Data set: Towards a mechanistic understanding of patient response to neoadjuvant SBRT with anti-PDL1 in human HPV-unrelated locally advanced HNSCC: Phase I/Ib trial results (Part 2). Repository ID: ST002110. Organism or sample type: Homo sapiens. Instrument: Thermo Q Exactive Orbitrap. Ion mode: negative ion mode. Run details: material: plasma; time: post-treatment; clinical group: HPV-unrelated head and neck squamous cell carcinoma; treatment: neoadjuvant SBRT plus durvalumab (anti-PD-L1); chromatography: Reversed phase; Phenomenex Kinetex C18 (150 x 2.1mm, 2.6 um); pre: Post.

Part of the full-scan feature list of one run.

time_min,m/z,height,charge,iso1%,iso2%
3.23,189.060,5.3e4,-,-,-
3.23,174.066,4.8e4,-,-,-
3.23,249.064,4.7e4,-,-,-
3.23,188.045,4.4e4,-,-,-
3.23,203.068,3.5e4,-,-,-
3.23,166.040,4.0e4,-,-,-
3.23,192.015,4.0e4,-,-,-
3.23,221.046,4.0e4,-,-,-
3.23,143.043,3.7e4,-,-,-
3.23,173.029,3.1e4,-,-,-
3.23,173.022,2.9e4,-,-,-
3.24,100.022,3.7e4,-,-,-
3.26,114.008,1.9e5,-,-,-
3.26,255.100,3.3e4,-,-,-
3.26,283.264,5.0e4,-,-,-
3.29,269.248,7.8e4,-,-,-
3.29,113.034,4.3e4,-,-,-
3.29,147.049,3.8e4,-,-,-
3.29,94.028,3.7e4,-,-,-
3.29,92.032,3.4e4,-,-,-
3.29,114.018,3.4e4,-,-,-
3.29,251.080,3.3e4,-,-,-
3.29,112.998,5.3e4,-,-,-
3.29,174.054,4.5e4,-,-,-
3.29,291.111,3.8e4,-,-,-
3.29,108.032,3.6e4,-,-,-
3.30,278.116,3.8e4,-,-,-
3.32,114.008,2.1e5,-,-,-
3.32,126.008,5.7e4,-,-,-
3.32,232.037,5.6e4,-,-,-
3.32,157.027,4.4e4,-,-,-
3.32,212.021,4.4e4,-,-,-
3.32,206.031,3.7e4,-,-,-
3.32,291.075,3.0e4,-,-,-
3.32,125.017,7.8e4,-,-,-
3.32,173.029,3.1e4,-,-,-
3.32,158.911,3.1e4,-,-,-
3.33,228.064,5.1e4,-,-,-
3.33,127.015,4.9e4,-,-,-
3.33,131.024,3.9e4,-,-,-
